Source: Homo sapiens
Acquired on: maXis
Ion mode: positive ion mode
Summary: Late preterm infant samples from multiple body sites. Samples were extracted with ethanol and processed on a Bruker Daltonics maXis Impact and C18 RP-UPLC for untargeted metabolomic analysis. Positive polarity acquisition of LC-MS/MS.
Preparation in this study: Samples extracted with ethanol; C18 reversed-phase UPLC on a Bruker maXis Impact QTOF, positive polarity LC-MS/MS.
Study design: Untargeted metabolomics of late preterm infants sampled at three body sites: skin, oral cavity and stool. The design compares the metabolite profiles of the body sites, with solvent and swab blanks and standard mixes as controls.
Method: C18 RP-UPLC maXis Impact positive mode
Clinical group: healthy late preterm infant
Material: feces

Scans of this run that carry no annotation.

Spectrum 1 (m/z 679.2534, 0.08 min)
ProductMz: 365.136 337.104 366.140 338.108
abundance: 100.0 57.2 27.4 10.7

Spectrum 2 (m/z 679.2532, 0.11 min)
ProductMz: 365.135 337.105 366.140 338.108
abundance: 100.0 48.8 21.7 11.7

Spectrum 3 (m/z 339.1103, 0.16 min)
ProductMz: 337.105 163.075 105.034 339.111 215.021 149.011 167.020 150.982
abundance: 100.0 19.4 16.9 9.2 6.2 5.3 5.0 4.5

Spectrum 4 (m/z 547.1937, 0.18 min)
ProductMz: 337.104 338.109 233.078
abundance: 100.0 21.4 16.0

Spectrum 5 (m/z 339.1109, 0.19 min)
ProductMz: 337.105 163.076 105.033 339.108 149.011 215.019
abundance: 100.0 19.3 13.2 6.0 5.7 4.5

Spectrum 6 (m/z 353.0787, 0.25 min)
ProductMz: 128.071 84.081 110.060 130.087 82.066 225.124 127.039 191.075 297.147 203.041 315.157 192.101 263.058 97.027 129.074 148.077 195.111 351.174 153.057 126.053 210.113 174.046
abundance: 100.0 82.7 74.1 66.7 19.4 18.6 18.3 17.9 17.0 16.3 15.6 15.2 12.7 11.9 11.5 11.2 11.2 11.0 10.6 10.3 10.3 9.9

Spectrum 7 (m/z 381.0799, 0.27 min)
ProductMz: 248.095 299.107 212.075 216.087 347.127 182.063 200.091 104.053 168.067 164.071 230.085 203.052 156.066 381.083 329.116 138.055 221.095 365.139 110.070 134.060 198.076 152.072
abundance: 100.0 76.2 75.3 71.3 61.5 61.2 54.7 53.2 50.5 49.5 42.6 42.5 37.0 25.1 24.5 21.1 18.9 14.7 13.7 13.6 13.5 12.3

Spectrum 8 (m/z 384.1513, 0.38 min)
ProductMz: 299.107 248.095 216.086 212.074 182.064 168.065 164.070 347.127 200.091 104.053 156.066 230.084 329.117 300.108 221.095 134.060 249.098 138.055 198.076 173.092 152.070 122.060
abundance: 100.0 97.7 80.3 68.1 67.8 58.5 57.4 52.4 49.3 48.2 42.9 37.9 24.1 19.6 19.5 19.1 15.0 15.0 13.6 13.5 13.0 12.7

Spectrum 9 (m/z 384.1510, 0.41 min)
ProductMz: 248.095 299.106 216.086 212.074 182.063 168.066 347.126 104.054 164.070 156.065 200.091 230.084 221.096 329.113 300.108 173.091 138.055 213.077 348.127 134.059 198.077 231.084
abundance: 100.0 97.2 95.9 84.1 75.2 72.9 70.7 66.1 62.4 58.2 56.6 54.7 34.3 30.4 22.3 20.8 20.6 19.3 18.7 17.7 17.3 16.3

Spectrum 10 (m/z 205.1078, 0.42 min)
ProductMz: 120.080 103.054 84.081 86.097 130.086 91.055 105.042 121.083 129.101 104.058 85.030 77.039 85.084 95.048 119.074
abundance: 100.0 60.8 51.2 15.6 13.9 8.2 7.6 7.4 7.1 6.9 6.3 5.6 5.3 4.4 4.1

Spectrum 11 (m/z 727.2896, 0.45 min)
ProductMz: 274.092 506.247 292.102 204.087 167.034 197.045 399.186 300.119 186.076 275.094 318.130 417.200 256.082 121.029 126.053 179.034 214.072 215.054 196.060 371.193 507.251 189.123
abundance: 100.0 30.0 28.7 21.1 20.8 19.6 16.2 15.6 14.3 14.1 13.5 13.5 12.4 10.7 9.9 7.6 7.1 7.0 6.0 5.4 5.3 4.7

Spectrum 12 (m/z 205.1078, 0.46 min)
ProductMz: 120.080 103.054 84.082 95.052 86.097 121.084 105.044 130.083 130.067
abundance: 100.0 44.4 36.6 11.1 8.1 7.6 7.3 5.4 5.3

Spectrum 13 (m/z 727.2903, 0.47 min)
ProductMz: 274.092 292.102 506.246 167.034 204.087 197.044 300.120 399.187 275.095 121.028 318.129 186.077 256.082 417.199 126.056 507.247 179.034 232.083 214.071 215.055 371.192 196.059
abundance: 100.0 29.4 26.3 22.5 19.8 19.3 16.1 13.1 13.1 12.7 12.4 11.4 11.4 10.4 8.6 7.6 6.8 6.2 6.0 6.0 5.5 5.3

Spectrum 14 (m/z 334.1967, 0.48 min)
ProductMz: 149.060 187.144 105.034 86.097 201.123 150.063 142.123 143.118
abundance: 100.0 44.3 22.2 21.3 18.5 10.0 6.9 5.5

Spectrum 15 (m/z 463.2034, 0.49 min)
ProductMz: 235.092 217.083 189.086 332.109 229.119 201.123 86.097 144.066 199.073 74.061 245.075 183.112 445.196 126.054 350.118 333.109 157.134 171.076 286.103 130.050 227.066 230.120
abundance: 100.0 80.1 75.2 65.5 64.5 59.0 55.0 43.5 23.5 18.6 18.3 16.5 14.3 14.2 13.6 13.5 13.2 12.8 12.5 11.6 10.5 10.4

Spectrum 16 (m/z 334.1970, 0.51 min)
ProductMz: 149.060 187.144 105.034 86.097 201.123 142.122 150.063 101.071
abundance: 100.0 43.3 28.7 24.4 18.4 11.2 9.2 5.5

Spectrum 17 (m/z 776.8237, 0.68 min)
ProductMz: 274.093 605.314 292.103 167.035 204.086 197.045 516.269 399.189 275.096 256.081 606.317 417.200 186.076 498.259 126.055 121.028 377.202 229.118 179.034 189.126 201.123 232.083
abundance: 100.0 34.5 31.7 21.1 18.4 18.3 15.5 14.3 12.3 12.2 11.5 9.8 9.0 8.9 8.1 8.1 7.3 7.3 7.1 7.0 6.7 6.4

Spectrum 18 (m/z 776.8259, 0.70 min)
ProductMz: 274.092 605.315 292.103 167.035 204.086 197.043 516.265 275.096 126.055 606.319 399.186 256.081 498.258 186.077 417.198 121.028 215.054 196.059 366.140 232.082 214.070 179.034
abundance: 100.0 26.0 24.5 15.5 15.0 13.6 13.2 11.2 10.5 10.0 9.8 9.3 9.1 8.5 7.8 7.3 6.7 6.5 6.0 5.5 5.3 5.3

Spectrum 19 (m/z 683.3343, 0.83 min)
ProductMz: 467.249 437.240 335.196 307.203 449.240 305.185 277.191 366.138 365.134 468.252 438.245 317.187 196.134 194.117 354.167 230.140 324.156 338.107 227.177 337.105 359.228 279.204
abundance: 100.0 90.1 40.7 40.7 39.8 36.0 35.7 33.9 29.1 28.7 23.6 23.4 22.5 18.9 16.1 15.3 14.6 13.9 12.5 11.3 11.3 10.8

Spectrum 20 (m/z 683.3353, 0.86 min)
ProductMz: 467.251 437.240 277.192 307.202 305.186 335.196 449.239 366.140 468.253 365.137 317.185 196.133 438.242 194.118 230.138 289.191 133.061 337.106 450.242 324.158 227.175 338.111
abundance: 100.0 86.9 46.7 36.4 33.3 32.6 28.7 28.3 21.8 21.0 20.7 20.6 18.9 17.3 15.9 15.4 13.3 13.0 12.0 11.3 10.9 10.3

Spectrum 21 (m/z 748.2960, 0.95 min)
ProductMz: 274.091 316.103 506.248 300.117 197.045 334.116 204.087 179.033 292.101 186.075 399.187 256.081 167.035 417.199 318.126 196.059 275.098 182.045 121.029 537.191 215.053 298.088
abundance: 100.0 57.5 28.4 25.9 22.1 22.0 21.4 21.1 20.4 15.4 15.3 14.3 13.6 13.0 12.7 12.2 10.8 9.4 9.1 8.6 8.5 8.2

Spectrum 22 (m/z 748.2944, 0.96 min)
ProductMz: 274.093 316.103 506.247 204.086 292.102 197.044 399.187 179.034 300.119 167.033 334.115 186.075 507.246 275.095 138.057 318.130 417.199 256.080 126.055 537.193 366.139 317.104
abundance: 100.0 52.4 42.7 24.2 24.1 23.6 22.0 21.6 19.6 19.0 14.9 13.5 13.3 13.0 12.6 12.6 11.9 11.7 11.6 9.3 9.2 8.9

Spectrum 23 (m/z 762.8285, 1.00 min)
ProductMz: 274.092 577.320 292.103 197.045 460.242 204.088 167.034 275.095 256.082 186.077 578.327 179.033 121.028 442.230 126.056 215.056 377.201 371.192 242.112 366.136 214.073 144.066
abundance: 100.0 45.4 37.1 20.9 18.7 18.2 18.2 16.7 16.6 13.8 11.8 11.7 11.6 11.3 11.2 11.2 9.2 9.0 8.0 7.2 7.0 5.9

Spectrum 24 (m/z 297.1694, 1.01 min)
ProductMz: 120.081 136.061 129.104 147.116 103.056 130.087 215.025 86.098 70.066 110.070 84.080 121.085 121.067 112.076 179.001 137.072 248.156
abundance: 100.0 49.9 26.9 19.6 17.3 16.0 15.3 10.0 9.7 9.4 7.7 7.6 6.3 6.0 5.8 5.4 5.1

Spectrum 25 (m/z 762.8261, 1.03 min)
ProductMz: 274.092 577.323 292.105 167.033 460.241 275.096 197.044 256.081 578.320 204.087 186.077 371.189 214.068 196.061 442.233 179.036 121.029 232.082 151.040 215.053 172.061 166.049
abundance: 100.0 43.2 27.9 20.0 15.4 14.3 13.2 11.8 10.8 10.7 10.4 10.0 9.1 8.8 8.4 7.3 6.8 6.8 6.3 5.6 5.6 5.4

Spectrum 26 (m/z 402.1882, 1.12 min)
ProductMz: 110.072 266.124 136.076 209.104 248.114 181.108 165.056 72.082 182.080 166.060 123.044 337.198 337.165 119.049 249.113 220.122 395.170 192.080 215.024 309.168 365.190 147.045
abundance: 100.0 56.2 51.4 36.5 33.4 21.9 18.7 17.3 13.8 10.9 10.2 10.0 8.6 8.6 7.7 7.1 6.1 6.1 6.0 5.6 5.5 5.3

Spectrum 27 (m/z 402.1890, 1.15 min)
ProductMz: 110.072 136.077 266.124 209.104 248.114 181.107 182.082 165.054 337.164 72.082 157.098 119.050 149.059 337.200 192.076 123.046 105.036 84.044 247.113 394.181 203.094 166.064
abundance: 100.0 47.0 44.9 35.4 27.0 26.5 21.0 19.6 18.0 13.2 12.5 12.2 10.7 10.7 10.4 10.3 9.6 7.9 7.8 7.7 7.6 7.4

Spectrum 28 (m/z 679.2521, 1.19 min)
ProductMz: 365.137 337.105 366.140 338.109
abundance: 100.0 53.8 21.2 8.9

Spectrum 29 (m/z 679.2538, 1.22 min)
ProductMz: 365.136 337.106 366.141 338.109
abundance: 100.0 48.5 20.0 12.7

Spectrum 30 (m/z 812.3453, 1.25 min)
ProductMz: 274.091 292.105 676.349 167.033 470.229 275.099 197.044 569.294 186.077 488.237 587.303 179.031 204.088 121.029 215.054 677.355 256.081 366.151 172.061 293.103 196.059 570.298
abundance: 100.0 34.0 26.8 23.2 13.8 13.4 13.3 12.5 12.3 12.0 11.4 11.3 9.3 9.2 9.1 8.8 8.7 7.2 7.1 6.0 5.3 5.3
